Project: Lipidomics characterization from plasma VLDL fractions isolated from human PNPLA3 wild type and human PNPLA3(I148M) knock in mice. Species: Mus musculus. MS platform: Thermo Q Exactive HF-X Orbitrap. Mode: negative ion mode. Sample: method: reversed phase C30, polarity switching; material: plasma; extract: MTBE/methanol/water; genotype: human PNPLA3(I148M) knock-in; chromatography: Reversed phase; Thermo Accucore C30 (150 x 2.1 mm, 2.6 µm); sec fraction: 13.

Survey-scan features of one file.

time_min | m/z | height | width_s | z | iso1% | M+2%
5.33 | 561.879 | 5.5e4 | 13 | - | - | -
5.33 | 371.119 | 5.1e4 | 29 | - | - | -
5.37 | 548.883 | 7.4e4 | 9 | - | - | -
5.37 | 251.092 | 5.1e4 | 11 | - | - | -
5.39 | 472.911 | 7.3e4 | 30 | - | - | -
5.39 | 576.883 | 5.2e4 | 13 | - | - | -
5.39 | 566.893 | 5.1e4 | 9 | - | - | -
5.40 | 522.910 | 5.6e4 | 12 | - | - | -
5.40 | 534.866 | 4.9e4 | 9 | - | - | -
5.42 | 486.952 | 6.8e4 | 35 | - | - | -
5.42 | 239.067 | 5.3e4 | 13 | - | - | -
5.42 | 362.876 | 5.1e4 | 7 | - | - | -
5.43 | 248.829 | 7.0e4 | 16 | - | - | -
5.45 | 328.905 | 6.7e4 | 6 | - | - | -
5.46 | 396.892 | 5.1e4 | 9 | - | - | -
5.48 | 304.914 | 7.4e4 | 31 | - | - | -
5.48 | 492.856 | 7.3e4 | 16 | - | - | -
5.48 | 554.939 | 5.6e4 | 6 | - | - | -
5.49 | 316.097 | 5.4e4 | 12 | - | - | -
5.49 | 393.944 | 5.3e4 | 4 | - | - | -
5.52 | 229.038 | 7.0e4 | 22 | - | - | -
5.52 | 243.060 | 5.1e4 | 33 | - | - | -
5.54 | 224.803 | 6.6e4 | 30 | - | - | -
5.55 | 249.005 | 2.2e5 | 22 | - | - | -
5.55 | 542.853 | 7.6e4 | 123 | - | - | -
5.55 | 356.914 | 6.5e4 | 10 | - | - | -
5.55 | 247.795 | 5.8e4 | 37 | - | - | -
5.55 | 227.028 | 5.8e4 | 40 | - | - | -
5.58 | 250.981 | 5.5e4 | 9 | - | - | -
5.58 | 638.813 | 5.1e4 | 7 | - | - | -
5.63 | 249.964 | 6.2e4 | 7 | - | - | -
5.64 | 225.004 | 8.8e4 | 18 | - | - | -
5.64 | 229.008 | 6.6e4 | 155 | - | - | -
5.64 | 644.804 | 5.0e4 | 10 | - | - | -
5.66 | 248.830 | 6.7e4 | 17 | - | - | -
5.66 | 242.177 | 6.0e4 | 26 | - | - | -
5.67 | 346.997 | 7.1e4 | 38 | - | - | -
5.69 | 426.886 | 7.8e4 | 10 | - | - | -
5.69 | 372.128 | 5.7e4 | 10 | - | - | -
5.70 | 236.930 | 1.1e5 | 8 | - | - | -
5.70 | 390.822 | 8.0e4 | 25 | - | - | -
5.70 | 272.051 | 5.8e4 | 9 | - | - | -
5.70 | 212.965 | 5.4e4 | 12 | - | - | -
5.73 | 249.118 | 7.5e4 | 27 | - | - | -
5.73 | 668.842 | 6.0e4 | 18 | - | - | -
5.75 | 600.919 | 6.4e4 | 20 | - | - | -
5.76 | 212.882 | 2.0e5 | 4 | - | - | -
5.76 | 304.914 | 6.2e4 | 13 | - | - | -
5.78 | 249.214 | 6.6e4 | 17 | - | - | -
5.78 | 357.091 | 6.0e4 | 21 | - | - | -
5.78 | 638.813 | 5.1e4 | 5 | - | - | -
5.79 | 239.067 | 5.4e4 | 7 | - | - | -
5.79 | 212.988 | 5.0e4 | 12 | - | - | -
5.81 | 248.945 | 2.2e5 | 59 | - | - | -
5.82 | 236.930 | 1.2e5 | 24 | - | - | -
5.82 | 362.876 | 9.8e4 | 20 | - | - | -
5.82 | 235.919 | 5.9e4 | 6 | - | - | -
5.82 | 260.916 | 5.6e4 | 8 | - | - | -
5.84 | 251.092 | 5.7e4 | 12 | - | - | -
5.85 | 248.826 | 6.5e4 | 5 | - | - | -
5.88 | 522.910 | 6.3e4 | 20 | - | - | -
5.88 | 272.051 | 6.2e4 | 4 | - | - | -
5.88 | 301.525 | 5.1e4 | 34 | - | - | -
5.89 | 230.956 | 7.3e4 | 41 | - | - | -
5.89 | 636.878 | 5.7e4 | 9 | - | - | -
5.89 | 353.955 | 5.0e4 | 6 | - | - | -
5.91 | 621.867 | 6.1e4 | 20 | - | - | -
5.91 | 590.832 | 5.8e4 | 8 | - | - | -
5.92 | 548.883 | 5.4e4 | 13 | - | - | -
5.94 | 248.937 | 1.2e5 | 13 | - | - | -
5.94 | 249.014 | 1.0e5 | 3 | - | - | -
5.94 | 616.870 | 7.6e4 | 10 | - | - | -
5.95 | 219.099 | 5.4e4 | 12 | - | - | -
5.95 | 666.844 | 5.1e4 | 24 | - | - | -
6.03 | 376.068 | 5.1e4 | 11 | - | - | -
6.07 | 249.117 | 6.6e4 | 28 | - | - | -
6.07 | 670.838 | 6.4e4 | 6 | - | - | -
6.09 | 588.836 | 7.2e4 | 23 | - | - | -
6.09 | 262.990 | 6.0e4 | 11 | - | - | -
6.10 | 212.882 | 1.9e5 | 5 | - | - | -
6.10 | 225.908 | 1.6e5 | 4 | - | - | -
6.10 | 349.873 | 1.1e5 | 7 | - | - | -
6.10 | 250.981 | 9.3e4 | 29 | - | - | -
6.10 | 224.803 | 8.0e4 | 15 | - | - | -
6.10 | 285.909 | 7.6e4 | 10 | - | - | -
6.10 | 242.177 | 7.2e4 | 17 | - | - | -
6.10 | 638.813 | 5.6e4 | 26 | - | - | -
6.12 | 304.914 | 7.0e4 | 17 | - | - | -
6.13 | 245.989 | 5.5e4 | 5 | - | - | -
6.13 | 480.961 | 5.0e4 | 17 | - | - | -
6.15 | 244.055 | 7.3e4 | 39 | - | - | -
6.15 | 514.894 | 7.2e4 | 70 | - | - | -
6.15 | 316.096 | 6.0e4 | 11 | - | - | -
6.16 | 249.214 | 6.4e4 | 17 | - | - | -
6.16 | 227.028 | 5.6e4 | 14 | - | - | -
6.16 | 335.892 | 5.0e4 | 11 | - | - | -
6.18 | 353.955 | 6.6e4 | 9 | - | - | -
6.18 | 249.120 | 5.5e4 | 10 | - | - | -
6.19 | 251.092 | 6.0e4 | 8 | - | - | -
6.21 | 522.911 | 5.3e4 | 8 | - | - | -
6.22 | 348.857 | 5.1e4 | 7 | - | - | -
6.25 | 393.943 | 7.4e4 | 46 | - | - | -
6.25 | 634.881 | 6.5e4 | 58 | - | - | -
6.28 | 250.981 | 5.5e4 | 4 | - | - | -
6.28 | 247.795 | 5.2e4 | 9 | - | - | -
6.28 | 376.068 | 5.0e4 | 13 | - | - | -
6.30 | 438.808 | 5.6e4 | 7 | - | - | -
6.30 | 390.822 | 5.0e4 | 11 | - | - | -
6.31 | 236.930 | 7.8e4 | 10 | - | - | -
6.31 | 508.893 | 7.3e4 | 29 | - | - | -
6.33 | 415.925 | 5.2e4 | 13 | - | - | -
6.34 | 229.038 | 6.9e4 | 9 | - | - | -
6.34 | 262.990 | 6.2e4 | 12 | - | - | -
6.34 | 357.091 | 6.1e4 | 24 | - | - | -
6.37 | 844.948 | 7.2e4 | 29 | - | - | -
6.37 | 532.932 | 5.5e4 | 8 | - | - | -
6.38 | 249.002 | 2.1e5 | 10 | - | - | -
6.38 | 362.941 | 7.5e4 | 16 | - | - | -
6.40 | 353.955 | 7.4e4 | 7 | - | - | -
6.40 | 688.787 | 4.9e4 | 5 | - | - | -
6.44 | 486.952 | 6.5e4 | 28 | - | - | -
6.46 | 548.948 | 5.4e4 | 11 | - | - | -
6.50 | 219.098 | 5.8e4 | 32 | - | - | -
6.52 | 550.945 | 1.5e5 | 12 | - | - | -
6.52 | 285.909 | 7.0e4 | 18 | - | - | -
6.53 | 248.937 | 1.3e5 | 12 | - | - | -
6.53 | 251.092 | 1.0e5 | 7 | - | - | -
6.53 | 346.997 | 6.6e4 | 39 | - | - | -
6.55 | 249.023 | 1.5e5 | 21 | - | - | -
6.55 | 644.805 | 8.0e4 | 76 | - | - | -
6.55 | 590.833 | 7.6e4 | 4 | - | - | -
6.55 | 372.127 | 5.7e4 | 9 | - | - | -
6.56 | 668.842 | 9.4e4 | 53 | - | - | -
6.56 | 376.068 | 6.9e4 | 7 | - | - | -
6.56 | 242.177 | 6.7e4 | 10 | - | - | -
6.56 | 372.114 | 6.4e4 | 4 | - | - | -
6.58 | 550.880 | 1.8e5 | 81 | - | - | -
6.58 | 248.830 | 9.3e4 | 28 | - | - | -
6.58 | 262.990 | 7.2e4 | 43 | - | - | -
6.58 | 554.939 | 6.8e4 | 10 | - | - | -
6.58 | 598.923 | 6.1e4 | 14 | - | - | -
6.59 | 582.909 | 1.2e5 | 74 | - | - | -
6.59 | 540.924 | 9.1e4 | 12 | - | - | -
6.59 | 566.893 | 5.3e4 | 17 | - | - | -
6.61 | 474.933 | 5.0e4 | 8 | - | - | -
6.62 | 224.999 | 1.4e5 | 28 | - | - | -
6.62 | 354.302 | 1.3e5 | 7 | - | - | -
6.62 | 371.876 | 8.1e4 | 34 | - | - | -
6.62 | 494.853 | 7.8e4 | 29 | - | - | -
6.62 | 472.911 | 7.1e4 | 19 | - | - | -
6.62 | 655.830 | 6.1e4 | 10 | - | - | -
6.62 | 253.145 | 6.0e4 | 6 | - | - | -
6.64 | 466.945 | 1.2e5 | 86 | - | - | -
6.64 | 201.099 | 7.5e4 | 75 | - | - | -
6.64 | 239.067 | 7.3e4 | 20 | - | - | -
6.64 | 414.985 | 6.2e4 | 4 | - | - | -
6.64 | 294.179 | 5.0e4 | 11 | - | - | -
6.65 | 492.856 | 1.1e5 | 42 | - | - | -
6.65 | 576.883 | 9.8e4 | 36 | - | - | -
6.65 | 506.872 | 8.5e4 | 42 | - | - | -
6.67 | 346.885 | 7.6e4 | 18 | - | - | -
6.67 | 756.945 | 6.4e4 | 9 | - | - | -
6.68 | 346.860 | 7.2e4 | 23 | - | - | -
6.70 | 242.177 | 9.5e4 | 31 | - | - | -
6.71 | 311.169 | 1.0e5 | 51 | - | - | -
6.71 | 619.871 | 8.9e4 | 33 | - | - | -
6.71 | 301.526 | 6.7e4 | 31 | - | - | -
6.72 | 470.913 | 7.9e4 | 34 | - | - | -
6.72 | 574.818 | 5.0e4 | 11 | - | - | -
6.74 | 248.937 | 1.2e5 | 8 | - | - | -
6.74 | 688.787 | 1.0e5 | 23 | - | - | -
6.74 | 372.114 | 6.5e4 | 19 | - | - | -
6.75 | 588.835 | 9.4e4 | 15 | - | - | -
6.75 | 249.120 | 7.7e4 | 27 | - | - | -
6.75 | 660.818 | 6.3e4 | 21 | - | - | -
6.75 | 540.834 | 5.1e4 | 5 | - | - | -
6.77 | 540.858 | 1.8e5 | 74 | - | - | -
6.77 | 325.184 | 9.5e4 | 64 | - | - | -
6.77 | 522.910 | 8.0e4 | 21 | - | - | -
6.77 | 548.949 | 7.4e4 | 9 | - | - | -
6.77 | 587.907 | 7.2e4 | 29 | - | - | -
6.78 | 249.214 | 9.9e4 | 30 | - | - | -
6.78 | 556.872 | 9.1e4 | 49 | - | - | -
6.78 | 250.161 | 8.7e4 | 78 | - | - | -
6.78 | 247.794 | 8.3e4 | 54 | - | - | -
6.78 | 230.042 | 6.6e4 | 29 | - | - | -
6.80 | 482.958 | 1.8e5 | 31 | - | - | -
6.80 | 458.895 | 1.1e5 | 29 | - | - | -
6.80 | 844.949 | 9.4e4 | 33 | - | - | -
6.80 | 392.820 | 7.8e4 | 22 | - | - | -
6.80 | 548.883 | 6.9e4 | 22 | - | - | -
6.80 | 486.953 | 6.7e4 | 13 | - | - | -
6.80 | 607.852 | 6.2e4 | 18 | - | - | -
6.81 | 538.861 | 2.0e5 | 80 | - | - | -
6.81 | 362.876 | 6.4e4 | 4 | - | - | -
6.83 | 210.884 | 1.9e5 | 4 | - | - | -
6.83 | 212.882 | 1.8e5 | 4 | - | - | -
6.83 | 250.981 | 9.1e4 | 8 | - | - | -
6.83 | 623.865 | 6.5e4 | 21 | - | - | -
6.83 | 347.876 | 6.5e4 | 12 | - | - | -
6.84 | 572.822 | 8.1e4 | 32 | - | - | -
6.84 | 251.092 | 7.0e4 | 11 | - | - | -
6.84 | 494.872 | 6.3e4 | 10 | - | - | -
6.86 | 536.864 | 1.5e5 | 80 | - | - | -
6.86 | 248.830 | 9.3e4 | 19 | - | - | -
6.86 | 650.832 | 8.8e4 | 17 | - | - | -
6.87 | 656.823 | 2.1e5 | 95 | - | - | -
6.87 | 554.874 | 1.9e5 | 77 | - | - | -
6.87 | 568.893 | 1.6e5 | 101 | - | - | -
6.87 | 602.854 | 1.2e5 | 49 | - | - | -
6.87 | 532.932 | 7.3e4 | 14 | - | - | -
6.87 | 343.124 | 5.9e4 | 13 | - | - | -
6.87 | 267.068 | 5.9e4 | 6 | - | - | -
6.89 | 468.942 | 2.2e5 | 79 | - | - | -
6.89 | 506.897 | 1.9e5 | 66 | - | - | -
6.89 | 658.820 | 1.4e5 | 98 | - | - | -
6.89 | 472.936 | 1.4e5 | 64 | - | - | -
6.89 | 838.949 | 8.5e4 | 38 | - | - | -
6.90 | 346.885 | 7.5e4 | 4 | - | - | -
6.90 | 317.097 | 5.2e4 | 9 | - | - | -
6.92 | 490.859 | 8.7e4 | 47 | - | - | -
6.92 | 571.893 | 7.4e4 | 22 | - | - | -
6.92 | 503.907 | 6.7e4 | 5 | - | - | -
6.92 | 227.028 | 5.6e4 | 5 | - | - | -
6.93 | 642.808 | 1.3e5 | 55 | - | - | -
6.93 | 616.871 | 1.3e5 | 82 | - | - | -
6.93 | 605.855 | 6.1e4 | 16 | - | - | -
6.93 | 609.850 | 5.4e4 | 9 | - | - | -
6.95 | 294.954 | 8.9e4 | 68 | - | - | -
6.95 | 248.933 | 8.9e4 | 8 | - | - | -
6.95 | 530.935 | 8.6e4 | 17 | - | - | -
6.95 | 585.910 | 7.0e4 | 27 | - | - | -
6.95 | 384.949 | 5.5e4 | 6 | - | - | -
6.96 | 534.932 | 1.1e5 | 47 | - | - | -
6.96 | 670.839 | 9.0e4 | 48 | - | - | -
6.96 | 349.874 | 6.4e4 | 15 | - | - | -
6.96 | 504.878 | 6.3e4 | 57 | - | - | -
6.96 | 548.949 | 6.0e4 | 11 | - | - | -
6.97 | 520.913 | 2.2e5 | 89 | - | - | -
6.97 | 212.965 | 7.1e4 | 20 | - | - | -
6.99 | 249.214 | 9.4e4 | 15 | - | - | -
6.99 | 353.955 | 8.1e4 | 19 | - | - | -
6.99 | 244.114 | 7.6e4 | 30 | - | - | -
7.00 | 598.923 | 7.6e4 | 17 | - | - | -
7.00 | 396.892 | 5.9e4 | 11 | - | - | -
7.00 | 794.634 | 5.3e4 | 12 | - | - | -
7.02 | 600.920 | 9.2e4 | 69 | - | - | -
7.02 | 243.061 | 7.5e4 | 46 | - | - | -
7.02 | 494.853 | 6.8e4 | 4 | - | - | -
7.02 | 508.869 | 5.6e4 | 11 | - | - | -
7.03 | 376.068 | 7.5e4 | 30 | - | - | -
7.03 | 362.876 | 5.5e4 | 6 | - | - | -
7.03 | 564.896 | 5.0e4 | 5 | - | - | -
7.05 | 248.895 | 1.6e5 | 4 | - | - | -
7.06 | 638.813 | 1.1e5 | 72 | - | - | -
7.08 | 484.955 | 1.5e5 | 60 | - | - | -
7.08 | 250.981 | 9.9e4 | 62 | - | - | -
7.08 | 626.856 | 5.3e4 | 7 | - | - | -
7.09 | 737.582 | 5.6e4 | 14 | - | - | -
7.12 | 224.998 | 1.3e5 | 33 | - | - | -
7.12 | 727.650 | 6.4e4 | 15 | - | - | -
7.12 | 219.098 | 6.2e4 | 17 | - | - | -
7.12 | 470.913 | 5.7e4 | 5 | - | - | -
7.14 | 371.876 | 5.9e4 | 8 | - | - | -
7.15 | 225.897 | 2.2e5 | 7 | - | - | -
7.15 | 215.868 | 1.3e5 | 6 | - | - | -
7.15 | 285.909 | 7.9e4 | 5 | - | - | -
7.15 | 225.908 | 6.9e4 | 23 | - | - | -
7.15 | 348.860 | 5.4e4 | 11 | - | - | -
7.17 | 248.830 | 8.9e4 | 10 | - | - | -
7.17 | 486.952 | 8.7e4 | 45 | - | - | -
7.17 | 548.883 | 7.6e4 | 7 | - | - | -
7.17 | 554.939 | 7.6e4 | 60 | - | - | -
7.17 | 460.892 | 7.1e4 | 30 | - | - | -
7.18 | 452.923 | 1.3e5 | 50 | - | - | -
7.18 | 743.596 | 1.2e5 | 43 | - | - | -
7.18 | 346.998 | 9.2e4 | 23 | - | - | -
7.18 | 372.128 | 6.0e4 | 7 | - | - | -
7.18 | 393.944 | 5.3e4 | 6 | - | - | -
7.18 | 227.907 | 5.2e4 | 11 | - | - | -
7.20 | 465.305 | 1.3e5 | 8 | - | - | -
7.20 | 571.894 | 9.1e4 | 17 | - | - | -
7.20 | 519.919 | 5.5e4 | 12 | - | - | -
7.21 | 621.868 | 9.8e4 | 55 | - | - | -
7.21 | 736.586 | 9.6e4 | 34 | - | - | -
7.21 | 256.956 | 7.9e4 | 9 | - | - | -
7.21 | 330.112 | 6.0e4 | 6 | - | - | -
7.21 | 686.791 | 5.6e4 | 13 | - | - | -
7.23 | 470.939 | 1.9e5 | 84 | - | - | -
7.23 | 814.603 | 1.6e5 | 45 | - | - | -
7.23 | 456.898 | 1.0e5 | 75 | - | - | -
7.23 | 690.784 | 9.1e4 | 36 | - | - | -
7.23 | 249.964 | 6.7e4 | 12 | - | - | -
7.23 | 763.605 | 6.2e4 | 11 | - | - | -
7.24 | 552.943 | 1.4e5 | 45 | - | - | -
7.24 | 540.924 | 9.5e4 | 41 | - | - | -
7.24 | 692.781 | 8.9e4 | 16 | - | - | -
7.24 | 208.073 | 7.4e4 | 89 | - | - | -
7.25 | 538.927 | 1.8e5 | 65 | - | - | -
7.25 | 347.876 | 8.1e4 | 23 | - | - | -
7.25 | 470.913 | 7.7e4 | 19 | - | - | -
7.25 | 584.841 | 6.3e4 | 21 | - | - | -
7.25 | 301.525 | 6.3e4 | 34 | - | - | -
7.27 | 536.930 | 1.8e5 | 82 | - | - | -
7.27 | 590.898 | 1.3e5 | 24 | - | - | -
7.27 | 500.907 | 1.2e5 | 64 | - | - | -
7.27 | 632.883 | 1.0e5 | 83 | - | - | -
7.27 | 480.961 | 8.3e4 | 58 | - | - | -
7.27 | 506.873 | 8.0e4 | 33 | - | - | -
7.27 | 359.108 | 7.5e4 | 11 | - | - | -
7.27 | 505.904 | 5.8e4 | 26 | - | - | -
7.27 | 392.820 | 5.1e4 | 7 | - | - | -
7.27 | 239.067 | 4.9e4 | 11 | - | - | -
7.28 | 508.893 | 1.1e5 | 18 | - | - | -
7.28 | 472.912 | 8.5e4 | 11 | - | - | -
7.30 | 212.965 | 7.1e4 | 38 | - | - | -
7.30 | 378.933 | 7.0e4 | 21 | - | - | -
7.31 | 735.583 | 1.8e5 | 7 | - | - | -
7.31 | 235.919 | 5.9e4 | 9 | - | - | -
7.33 | 514.922 | 1.1e5 | 68 | - | - | -
7.33 | 542.854 | 9.9e4 | 4 | - | - | -
7.33 | 636.878 | 8.8e4 | 89 | - | - | -
7.33 | 294.954 | 8.6e4 | 4 | - | - | -
7.33 | 239.903 | 5.1e4 | 7 | - | - | -
7.34 | 793.630 | 1.2e5 | 30 | 1 | 54 | -
7.34 | 346.998 | 8.4e4 | 29 | - | - | -
7.34 | 396.892 | 7.0e4 | 34 | - | - | -
7.34 | 572.822 | 6.1e4 | 22 | - | - | -
7.36 | 573.891 | 7.7e4 | 68 | - | - | -
7.36 | 534.866 | 7.4e4 | 17 | - | - | -
7.36 | 590.832 | 6.6e4 | 19 | - | - | -
7.37 | 610.843 | 1.3e5 | 79 | - | - | -
7.37 | 242.177 | 8.1e4 | 13 | - | - | -
7.37 | 670.839 | 7.7e4 | 8 | - | - | -
7.37 | 688.959 | 6.3e4 | 14 | - | - | -
7.37 | 548.949 | 6.0e4 | 12 | - | - | -
7.39 | 362.942 | 7.1e4 | 11 | - | - | -
7.39 | 343.124 | 6.9e4 | 11 | - | - | -
7.39 | 626.857 | 6.3e4 | 14 | - | - | -
7.40 | 586.838 | 9.6e4 | 131 | - | - | -
7.40 | 243.061 | 7.6e4 | 33 | - | - | -
7.40 | 494.853 | 7.0e4 | 20 | - | - | -
7.40 | 844.949 | 6.8e4 | 17 | - | - | -
7.40 | 686.791 | 5.0e4 | 9 | - | - | -
7.42 | 634.881 | 1.1e5 | 14 | - | - | -
7.42 | 587.907 | 8.3e4 | 22 | - | - | -
7.42 | 619.871 | 6.6e4 | 11 | - | - | -
7.42 | 230.042 | 6.2e4 | 19 | - | - | -
7.43 | 212.882 | 1.1e5 | 11 | - | - | -
7.43 | 248.827 | 8.8e4 | 32 | - | - | -
7.43 | 225.908 | 7.6e4 | 11 | - | - | -
7.43 | 623.866 | 7.5e4 | 21 | - | - | -
7.43 | 244.114 | 6.2e4 | 9 | - | - | -
7.43 | 609.849 | 5.6e4 | 11 | - | - | -
7.45 | 253.145 | 5.3e4 | 8 | - | - | -
7.46 | 280.090 | 5.6e4 | 12 | - | - | -
7.46 | 660.817 | 5.1e4 | 10 | - | - | -
7.48 | 652.829 | 1.8e5 | 74 | - | - | -
7.50 | 249.964 | 9.2e4 | 13 | - | - | -
7.50 | 490.859 | 7.0e4 | 26 | - | - | -
7.52 | 248.830 | 9.8e4 | 15 | - | - | -
7.53 | 624.859 | 1.7e5 | 32 | - | - | -
7.53 | 736.586 | 1.1e5 | 22 | - | - | -
7.53 | 325.185 | 7.9e4 | 43 | - | - | -
7.53 | 250.160 | 7.8e4 | 9 | - | - | -
7.53 | 439.889 | 5.7e4 | 14 | - | - | -
7.53 | 227.028 | 5.6e4 | 14 | - | - | -
7.55 | 236.930 | 9.4e4 | 44 | - | - | -
7.55 | 359.108 | 7.5e4 | 26 | - | - | -
7.55 | 378.933 | 5.9e4 | 17 | - | - | -
7.56 | 262.990 | 6.5e4 | 22 | - | - | -
7.56 | 247.795 | 6.1e4 | 9 | - | - | -
7.56 | 237.076 | 5.7e4 | 16 | - | - | -
7.58 | 294.954 | 8.5e4 | 43 | - | - | -
7.58 | 727.650 | 7.2e4 | 12 | - | - | -
7.58 | 623.866 | 5.4e4 | 7 | - | - | -
7.58 | 815.605 | 5.4e4 | 4 | - | - | -
7.59 | 640.810 | 1.4e5 | 79 | - | - | -
7.59 | 762.603 | 1.3e5 | 19 | - | - | -
7.61 | 737.582 | 6.7e4 | 22 | - | - | -
7.62 | 242.177 | 9.0e4 | 32 | - | - | -
7.62 | 588.836 | 8.3e4 | 15 | - | - | -
7.62 | 506.872 | 6.7e4 | 19 | - | - | -
7.62 | 372.127 | 5.8e4 | 17 | - | - | -
7.64 | 347.876 | 6.4e4 | 10 | - | - | -
7.64 | 692.781 | 5.5e4 | 11 | - | - | -
7.65 | 249.964 | 6.6e4 | 10 | - | - | -
7.67 | 224.997 | 1.3e5 | 32 | - | - | -
7.68 | 251.092 | 9.5e4 | 54 | - | - | -
7.68 | 256.955 | 7.7e4 | 29 | - | - | -
7.68 | 548.883 | 7.1e4 | 27 | - | - | -
7.70 | 249.052 | 1.6e5 | 7 | - | - | -
7.70 | 794.634 | 7.6e4 | 21 | - | - | -
7.70 | 384.949 | 5.7e4 | 10 | - | - | -
7.70 | 619.870 | 5.1e4 | 17 | - | - | -
7.71 | 299.098 | 7.2e4 | 35 | - | - | -
7.71 | 748.622 | 6.4e4 | 14 | - | - | -
7.71 | 840.947 | 5.6e4 | 11 | - | - | -
7.71 | 660.819 | 5.4e4 | 6 | - | - | -
7.73 | 522.911 | 6.9e4 | 16 | - | - | -
